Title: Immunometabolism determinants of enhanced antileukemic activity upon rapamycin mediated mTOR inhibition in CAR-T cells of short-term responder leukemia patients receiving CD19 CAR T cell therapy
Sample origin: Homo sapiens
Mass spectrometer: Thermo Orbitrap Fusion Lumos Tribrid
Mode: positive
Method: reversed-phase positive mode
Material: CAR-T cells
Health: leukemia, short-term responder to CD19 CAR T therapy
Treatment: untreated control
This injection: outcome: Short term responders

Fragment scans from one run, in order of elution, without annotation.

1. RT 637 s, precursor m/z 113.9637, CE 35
mz: [40.987, 41.038, 42.034, 43.018, 43.054, 44.013, 44.049, 55.018, 55.054, 58.065, 58.998, 61.010, 62.024, 62.990, 68.049, 69.070, 71.029, 72.937, 73.047, 79.021, 79.054, 80.034, 81.000, 82.014, 86.060, 91.057, 96.081, 100.024]
int: [4, 2, 11, 2, 2, 2, 1, 1, 2, 3, 4, 2, 9, 2, 1, 3, 100, 3, 16, 2, 3, 18, 1, 7, 1, 14, 2, 4]

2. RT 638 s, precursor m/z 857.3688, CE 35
mz: [602.346, 602.679, 816.944, 817.067, 817.194, 817.319, 817.444, 817.570, 817.696, 831.198, 831.452, 855.371, 855.468, 855.572, 855.669, 855.770, 857.369]
int: [8, 8, 11, 14, 31, 41, 24, 20, 11, 10, 10, 7, 9, 8, 15, 7, 100]

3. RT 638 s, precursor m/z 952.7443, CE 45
mz: [129.102, 149.074, 149.603, 149.613, 149.623, 149.631, 260.106, 373.190, 725.926, 726.432, 789.973, 790.474, 851.872, 854.002, 854.505, 855.009, 909.841, 910.296, 913.497, 913.700, 913.896, 914.299, 933.791, 934.075, 949.653]
int: [36, 34, 55, 74, 52, 32, 100, 47, 49, 43, 36, 43, 49, 63, 37, 30, 31, 31, 91, 69, 80, 43, 61, 44, 31]

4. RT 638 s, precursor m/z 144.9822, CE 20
mz: [43.018, 62.929, 72.009, 75.026, 81.014, 93.036, 99.044, 103.955, 104.008, 121.966, 122.019, 131.961, 144.982]
int: [1, 19, 1, 7, 3, 7, 1, 58, 9, 100, 41, 7, 4]

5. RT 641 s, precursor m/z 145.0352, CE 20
mz: [43.018, 62.929, 72.009, 75.026, 81.014, 93.036, 103.955, 104.008, 121.966, 122.019, 131.961]
int: [1, 20, 2, 6, 4, 5, 52, 7, 100, 37, 6]

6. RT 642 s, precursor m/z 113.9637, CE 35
mz: [40.987, 41.038, 42.034, 43.018, 43.054, 44.013, 44.049, 55.054, 58.065, 58.998, 61.010, 62.024, 62.990, 68.049, 69.070, 71.029, 72.937, 73.047, 79.021, 79.054, 80.034, 81.000, 82.014, 86.060, 90.947, 91.057, 96.081, 100.024]
int: [3, 2, 12, 2, 1, 2, 1, 2, 2, 3, 2, 12, 2, 2, 3, 100, 3, 19, 2, 3, 17, 1, 8, 1, 2, 15, 1, 5]

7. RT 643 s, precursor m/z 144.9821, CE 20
mz: [43.018, 62.929, 72.009, 75.026, 80.939, 81.014, 90.019, 93.036, 99.044, 103.955, 104.008, 121.966, 122.019, 131.961, 144.982]
int: [2, 19, 2, 7, 1, 4, 2, 6, 1, 55, 7, 100, 36, 6, 4]

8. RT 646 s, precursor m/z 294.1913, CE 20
mz: [51.001, 51.021, 55.060, 101.059, 114.904, 115.872, 123.080, 236.853, 269.200]
int: [42, 55, 38, 100, 47, 44, 89, 42, 44]

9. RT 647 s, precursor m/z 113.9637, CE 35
mz: [40.987, 41.038, 42.034, 43.018, 43.054, 44.013, 55.054, 58.065, 58.998, 61.010, 62.024, 68.049, 69.070, 71.029, 72.937, 73.047, 77.008, 79.021, 79.054, 80.034, 81.000, 82.013, 90.947, 91.057, 96.080, 100.024]
int: [3, 2, 10, 2, 1, 2, 2, 3, 5, 2, 11, 1, 2, 100, 3, 15, 1, 2, 2, 17, 1, 8, 1, 14, 1, 5]

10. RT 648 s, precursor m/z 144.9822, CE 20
mz: [43.018, 62.929, 72.009, 75.026, 80.939, 81.014, 90.019, 93.036, 103.955, 104.008, 121.966, 122.019, 131.961, 144.982]
int: [1, 19, 1, 5, 1, 3, 2, 5, 53, 6, 100, 31, 6, 4]

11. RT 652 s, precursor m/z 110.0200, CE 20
mz: [42.034, 72.937, 77.999, 87.004, 96.009]
int: [47, 1, 22, 100, 6]

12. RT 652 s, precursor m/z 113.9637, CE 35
mz: [40.987, 41.039, 42.034, 43.018, 43.054, 44.013, 44.049, 55.054, 58.065, 58.998, 61.010, 62.024, 69.070, 71.029, 72.937, 73.047, 77.008, 79.021, 79.054, 80.034, 81.000, 82.014, 90.947, 91.057, 96.080, 100.024]
int: [4, 1, 11, 2, 1, 1, 1, 2, 3, 4, 2, 9, 2, 100, 7, 15, 1, 1, 2, 18, 1, 7, 3, 14, 1, 5]

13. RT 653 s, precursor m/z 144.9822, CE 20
mz: [43.018, 62.929, 72.009, 75.026, 80.939, 81.014, 93.036, 103.955, 104.008, 121.966, 122.019, 131.961, 144.982]
int: [1, 18, 2, 3, 1, 3, 2, 55, 5, 100, 28, 7, 4]

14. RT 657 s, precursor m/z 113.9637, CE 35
mz: [40.987, 41.038, 42.034, 43.018, 44.013, 44.049, 55.054, 58.065, 58.998, 61.010, 62.024, 62.990, 69.070, 71.029, 72.937, 73.047, 77.008, 79.021, 79.054, 80.034, 82.014, 90.947, 91.057, 96.080, 100.024]
int: [3, 2, 12, 3, 2, 1, 1, 1, 4, 2, 11, 2, 1, 100, 2, 17, 1, 2, 2, 20, 7, 2, 12, 1, 6]

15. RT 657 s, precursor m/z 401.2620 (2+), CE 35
mz: [73.028, 80.054, 87.044, 89.059, 90.244, 102.067, 123.041, 124.080, 133.086, 137.057, 141.004, 149.585, 149.594, 149.603, 149.613, 149.623, 149.632, 149.641, 149.650, 177.112, 181.083, 197.079, 253.141, 260.528, 269.135, 313.163, 314.313, 381.117]
int: [18, 14, 12, 100, 4, 10, 6, 9, 60, 4, 4, 6, 11, 16, 21, 14, 7, 7, 4, 17, 11, 5, 6, 4, 6, 5, 5, 4]

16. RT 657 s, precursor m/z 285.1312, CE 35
mz: [58.977, 75.026, 80.882, 93.036, 95.086, 97.065, 109.065, 111.044, 123.080]
int: [65, 100, 53, 77, 61, 57, 80, 77, 57]

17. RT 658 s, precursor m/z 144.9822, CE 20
mz: [43.018, 62.929, 72.009, 75.026, 80.939, 81.014, 90.019, 93.036, 103.955, 104.008, 121.966, 122.019, 131.961, 144.982]
int: [1, 18, 1, 3, 1, 4, 1, 3, 52, 6, 100, 31, 6, 5]

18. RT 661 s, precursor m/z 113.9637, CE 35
mz: [40.987, 41.038, 42.034, 43.018, 44.013, 55.054, 58.065, 58.998, 61.010, 62.024, 68.049, 69.070, 71.029, 72.937, 73.047, 77.008, 79.021, 79.054, 80.034, 82.014, 91.057, 96.081, 100.024]
int: [3, 2, 12, 3, 2, 2, 2, 5, 2, 10, 1, 2, 100, 2, 16, 1, 1, 2, 17, 9, 14, 1, 5]

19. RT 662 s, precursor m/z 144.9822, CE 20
mz: [43.018, 62.929, 67.054, 69.070, 72.009, 75.026, 80.939, 81.014, 81.070, 90.019, 93.036, 103.955, 104.008, 109.101, 121.966, 122.019, 131.961, 144.982]
int: [1, 19, 2, 2, 1, 3, 1, 3, 1, 1, 2, 53, 5, 11, 100, 26, 6, 5]

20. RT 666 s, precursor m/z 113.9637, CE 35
mz: [40.987, 41.039, 42.034, 43.018, 44.013, 55.054, 58.065, 58.998, 62.024, 68.049, 69.070, 71.029, 72.937, 73.047, 77.008, 79.021, 79.054, 80.034, 82.014, 91.057, 96.081, 100.024]
int: [4, 1, 11, 3, 1, 2, 2, 5, 11, 1, 2, 100, 2, 13, 1, 2, 1, 18, 9, 10, 1, 5]

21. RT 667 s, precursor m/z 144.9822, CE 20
mz: [43.018, 57.070, 62.929, 67.054, 69.070, 72.009, 75.026, 81.014, 81.070, 90.019, 93.036, 103.955, 104.008, 109.101, 121.966, 122.019, 131.961, 144.982]
int: [1, 2, 18, 2, 2, 1, 2, 3, 1, 1, 2, 51, 5, 12, 100, 25, 6, 5]

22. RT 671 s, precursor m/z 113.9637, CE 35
mz: [40.987, 41.039, 42.034, 43.018, 44.013, 55.054, 58.065, 58.998, 62.024, 62.990, 69.070, 71.029, 72.937, 73.047, 77.008, 79.054, 80.034, 82.014, 90.948, 91.057, 100.024]
int: [4, 2, 10, 2, 2, 2, 2, 4, 12, 1, 2, 100, 2, 10, 1, 2, 17, 7, 1, 9, 4]

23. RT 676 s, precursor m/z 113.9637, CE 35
mz: [40.987, 41.038, 42.034, 43.018, 43.054, 44.013, 55.054, 58.065, 58.998, 61.010, 62.024, 69.070, 71.029, 72.937, 73.047, 77.008, 79.054, 80.034, 82.014, 89.039, 91.057, 100.024]
int: [3, 2, 10, 3, 1, 1, 2, 2, 4, 1, 7, 2, 100, 1, 8, 2, 1, 23, 7, 1, 7, 5]

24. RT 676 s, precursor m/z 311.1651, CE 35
mz: [49.900, 61.886, 70.961, 95.049, 95.085, 97.065, 99.044, 107.085, 109.064, 109.101, 111.044, 123.041, 123.080, 125.096, 151.007, 163.075, 176.802, 179.068, 201.247, 237.110, 253.140, 266.737, 311.164]
int: [31, 29, 28, 37, 38, 55, 39, 51, 35, 39, 35, 100, 86, 42, 36, 28, 35, 65, 31, 57, 66, 38, 54]

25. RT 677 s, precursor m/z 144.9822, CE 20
mz: [62.929, 72.009, 75.026, 81.014, 93.036, 103.955, 104.008, 109.101, 121.966, 122.019, 131.961, 144.982]
int: [18, 1, 2, 3, 2, 55, 4, 1, 100, 21, 6, 5]

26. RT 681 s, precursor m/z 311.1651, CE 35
mz: [67.054, 69.070, 95.049, 95.085, 97.064, 105.070, 109.064, 111.044, 111.080, 113.059, 121.101, 123.042, 123.080, 125.060, 137.096, 151.076, 153.091, 166.170, 179.068, 253.141, 311.165]
int: [31, 29, 29, 37, 40, 32, 26, 49, 36, 38, 26, 53, 100, 35, 28, 29, 36, 26, 39, 70, 57]

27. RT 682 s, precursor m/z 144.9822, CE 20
mz: [43.018, 62.929, 72.009, 75.026, 80.939, 81.014, 90.019, 93.036, 103.955, 104.008, 121.966, 122.019, 131.962, 144.982]
int: [1, 17, 1, 2, 1, 3, 1, 1, 54, 3, 100, 19, 6, 5]

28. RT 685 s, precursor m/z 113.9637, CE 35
mz: [40.987, 41.039, 42.034, 43.018, 44.013, 55.054, 58.065, 58.998, 61.010, 62.024, 69.070, 71.029, 73.047, 77.008, 79.054, 80.034, 82.014, 86.060, 91.057, 96.081, 100.024]
int: [4, 1, 10, 2, 2, 2, 1, 4, 1, 13, 2, 100, 7, 2, 2, 16, 7, 1, 7, 1, 4]

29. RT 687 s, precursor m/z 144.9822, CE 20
mz: [62.929, 72.009, 75.026, 80.939, 81.014, 90.019, 93.036, 103.955, 104.008, 121.966, 122.019, 131.962, 144.982]
int: [21, 2, 2, 1, 4, 1, 2, 56, 4, 100, 19, 7, 5]

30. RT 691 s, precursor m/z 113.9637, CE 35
mz: [40.987, 41.038, 42.034, 43.018, 44.013, 44.049, 55.054, 58.065, 58.998, 62.024, 68.049, 69.070, 71.029, 73.047, 79.054, 80.034, 82.014, 91.057, 100.024]
int: [3, 2, 9, 2, 2, 1, 1, 2, 4, 10, 1, 2, 100, 8, 1, 19, 6, 8, 4]
